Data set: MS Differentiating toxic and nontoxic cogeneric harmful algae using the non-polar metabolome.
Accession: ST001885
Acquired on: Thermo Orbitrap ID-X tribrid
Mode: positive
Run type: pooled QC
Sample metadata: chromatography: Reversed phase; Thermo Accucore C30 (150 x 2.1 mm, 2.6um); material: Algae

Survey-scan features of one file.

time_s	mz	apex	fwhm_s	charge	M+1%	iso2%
243	754.583	1.0e6	4	1	34	-
243	749.518	9.9e5	4	1	33	-
243	606.509	9.6e5	4	1	37	-
243	808.651	9.2e5	4	1	37	-
243	656.525	6.7e5	6	1	52	-
243	656.582	6.4e5	8	1	48	-
243	1003.244	5.6e5	3	1	58	68
243	908.631	4.2e6	4	1	57	20
243	1026.320	3.2e6	4	1	89	71
243	675.534	1.9e6	4	1	37	8
243	658.508	1.3e6	5	1	56	-
243	1025.300	9.3e5	4	1	71	56
243	913.586	8.4e5	4	1	51	-
244	852.635	1.2e6	5	1	51	18
244	631.491	9.7e5	8	-	-	-
245	817.511	1.9e6	4	1	47	15
245	1194.818	1.2e6	4	1	69	34
245	840.586	7.6e5	2	1	40	20
245	752.604	2.0e6	4	1	54	16
245	609.509	1.0e6	6	1	39	16
245	760.557	1.0e6	6	-	-	-
245	1641.129	6.8e5	3	1	88	51
245	839.493	5.5e5	6	1	49	-
246	654.567	2.0e6	7	1	42	-
246	760.609	1.9e6	4	1	40	13
246	604.494	1.5e6	4	1	51	-
246	924.692	6.8e5	6	-	-	-
246	648.520	6.4e5	13	-	-	-
246	640.494	5.5e5	5	-	-	-
247	626.536	2.3e6	6	1	46	-
247	674.536	1.8e6	4	1	36	-
247	696.614	7.5e5	7	1	41	-
247	701.550	6.3e5	4	1	51	-
247	448.451	6.1e5	4	1	37	-
247	687.498	2.1e6	4	1	44	-
247	731.536	1.8e6	5	1	40	-
247	1499.046	8.9e5	3	1	90	50
248	588.499	1.2e6	6	1	47	-
248	669.488	6.3e5	4	1	49	-
248	1395.971	1.1e6	4	1	120	56
248	451.462	8.2e5	6	-	-	-
248	752.544	8.1e5	4	1	58	-
248	359.258	5.8e5	5	-	-	-
249	794.578	2.4e6	4	-	-	-
249	838.571	4.5e6	4	1	48	12
249	780.562	1.9e6	4	1	45	18
249	708.556	1.0e6	4	1	45	-
249	725.454	7.7e5	5	1	61	21
249	799.533	7.2e5	3	-	-	-
249	613.483	6.5e5	4	1	44	-
249	949.568	6.4e5	4	1	77	17
250	814.619	4.3e6	4	1	62	17
250	778.547	9.5e5	4	1	47	-
250	891.563	5.9e5	3	1	42	-
250	712.583	5.9e5	6	1	58	-
250	800.528	1.1e6	4	1	63	23
251	790.538	1.4e6	4	1	48	-
252	930.645	1.7e6	4	1	63	19
252	689.507	9.8e5	5	-	-	-
252	425.447	3.2e6	5	1	32	6
252	826.619	2.0e6	6	1	55	19
252	1000.723	1.6e6	4	1	59	25
252	958.677	1.3e6	4	1	72	28
252	1014.739	1.1e6	4	1	74	28
252	764.625	7.7e5	4	1	41	-
253	512.551	1.6e6	4	1	36	10
253	628.494	1.5e6	6	1	45	-
253	602.478	1.0e6	6	1	41	-
253	526.567	9.0e5	4	1	53	-
254	766.583	3.1e6	4	1	48	11
254	635.465	1.9e6	8	1	46	-
254	764.544	1.5e6	6	1	49	12
254	788.565	5.9e5	4	1	50	-
254	658.541	1.1e6	9	-	-	-
254	576.499	9.5e5	4	1	43	-
255	862.251	1.4e6	7	1	59	46
255	636.520	5.6e5	5	1	56	-
256	802.619	1.5e6	5	1	58	16
256	753.468	6.3e5	4	1	59	-
256	663.499	3.4e6	4	1	47	10
256	1347.971	2.5e6	4	1	107	53
256	609.449	2.3e6	5	1	40	12
256	714.588	1.4e6	5	1	31	16
256	1271.940	1.2e6	4	1	93	45
256	587.467	1.0e6	4	-	-	-
256	1095.847	6.4e5	3	-	-	-
257	775.533	4.5e6	4	1	52	10
257	335.258	1.7e6	4	1	26	-
257	701.454	1.5e6	5	1	45	13
257	784.630	1.4e6	4	1	59	8
257	645.488	1.3e6	4	-	-	-
257	798.609	7.5e5	4	1	52	-
257	924.692	6.1e5	4	1	53	-
257	1094.844	5.6e5	5	-	-	-
258	707.536	1.8e6	6	1	49	-
258	690.507	1.7e6	4	1	47	11
258	632.525	9.7e5	6	-	-	-
258	827.599	6.3e5	4	1	57	-
259	768.635	1.9e6	4	1	48	12
259	970.682	1.9e6	5	1	74	25
259	810.573	1.2e6	4	1	49	14
259	774.253	1.0e6	4	1	41	40
259	716.523	6.2e5	6	-	-	-
260	436.342	1.3e6	17	-	-	-
260	602.514	9.1e5	6	1	47	-
260	478.389	1.3e6	25	1	41	-
260	651.567	9.4e5	8	-	-	-
260	694.505	7.2e5	4	-	-	-
261	668.619	8.7e5	4	1	46	-
261	675.571	7.9e5	4	1	51	-
262	588.466	1.0e6	5	1	39	-
262	492.405	7.5e5	13	1	33	-
263	828.635	1.5e6	5	1	52	16
263	800.619	9.8e5	5	1	60	-
263	935.553	6.9e5	4	-	-	-
263	718.541	6.3e5	5	1	57	32
263	604.530	5.7e5	4	1	40	-
263	757.552	3.8e6	5	1	45	15
263	713.514	3.6e6	4	1	51	17
263	751.470	2.1e6	6	1	52	9
263	677.583	9.0e5	5	1	45	-
263	762.573	7.1e5	4	-	-	-
263	698.539	6.7e5	4	-	-	-
264	1448.003	3.5e6	4	1	90	56
264	385.274	2.4e6	5	1	32	-
264	706.541	2.0e6	5	1	53	17
264	715.566	1.3e6	4	1	38	-
264	695.504	1.2e6	4	1	48	18
264	1443.048	1.2e6	2	1	116	49
264	803.484	8.0e5	4	1	55	-
264	173.448	7.6e5	4	-	-	-
264	894.682	2.8e6	4	1	55	16
264	786.603	6.6e5	4	-	-	-
265	814.635	9.5e5	6	-	-	-
265	792.590	5.7e5	4	1	41	-
265	932.661	3.3e6	5	1	70	19
265	573.507	3.2e6	3	-	-	-
265	1297.956	1.7e6	6	1	101	48
265	1002.739	1.3e6	5	1	81	43
265	1325.003	1.1e6	5	1	96	41
265	1016.755	8.6e5	5	1	75	39
265	1303.021	7.9e5	5	1	79	63
265	674.536	6.1e5	9	1	44	-
265	335.258	5.3e5	5	1	25	-
266	592.650	1.6e6	4	1	41	-
266	594.509	5.5e5	3	-	-	-
266	391.284	2.6e6	16	-	-	-
266	608.525	2.1e6	4	1	33	-
266	563.467	2.1e6	6	1	44	-
266	545.456	1.6e6	4	1	39	-
266	371.316	1.2e6	32	1	32	-
266	635.572	9.3e5	4	1	46	-
266	677.619	9.0e5	4	1	44	-
266	960.692	7.4e5	6	1	50	27
267	761.677	2.2e6	6	1	55	15
267	908.239	2.0e6	4	1	76	57
267	569.435	1.6e6	4	1	44	-
267	749.533	5.6e5	5	-	-	-
267	540.535	5.4e5	10	-	-	-
268	1147.909	2.8e6	4	1	85	31
268	1180.021	1.3e6	3	1	71	32
268	1174.956	1.2e6	4	1	91	40
268	733.645	9.8e5	6	1	52	-
268	562.483	6.8e5	11	-	-	-
268	545.457	1.4e6	2	-	-	-
268	289.216	1.0e6	9	1	27	-
268	577.519	9.0e5	5	1	41	-
269	603.535	2.4e6	5	1	40	45
269	775.549	1.9e6	4	1	49	-
269	771.573	1.5e6	4	1	44	25
269	1098.715	1.4e6	6	1	43	26
269	771.515	5.8e5	4	1	54	-
270	800.604	4.3e6	5	1	49	12
270	661.480	3.6e6	3	1	50	-
270	797.530	2.2e6	3	1	53	11
270	846.609	2.1e6	4	1	75	23
270	606.509	2.0e6	3	1	35	-
270	851.564	1.5e6	3	1	60	-
270	611.465	7.9e5	2	1	43	-
270	694.541	7.7e5	4	-	-	-
270	896.640	7.5e5	4	1	39	-
270	684.556	6.9e5	3	1	47	-
270	922.677	6.4e5	4	1	42	21
270	1197.924	6.2e5	6	1	113	-
270	338.342	5.5e5	4	-	-	-
270	592.494	1.2e6	4	1	49	-
270	1224.972	1.0e6	4	1	69	34
270	597.449	7.7e5	3	-	-	-
271	668.525	1.6e6	4	1	42	-
271	640.530	7.5e5	5	1	46	-
271	1221.924	2.5e6	4	1	76	42
271	651.439	2.1e6	6	1	45	-
271	369.352	1.3e6	6	-	-	-
271	660.547	8.0e5	8	-	-	-
271	569.456	7.7e5	5	1	36	-
271	173.449	7.5e5	12	-	-	-
271	725.518	6.2e5	6	1	62	-
271	587.467	5.7e5	6	1	49	-
272	595.472	3.0e6	6	1	46	-
272	568.494	1.3e6	4	-	-	-
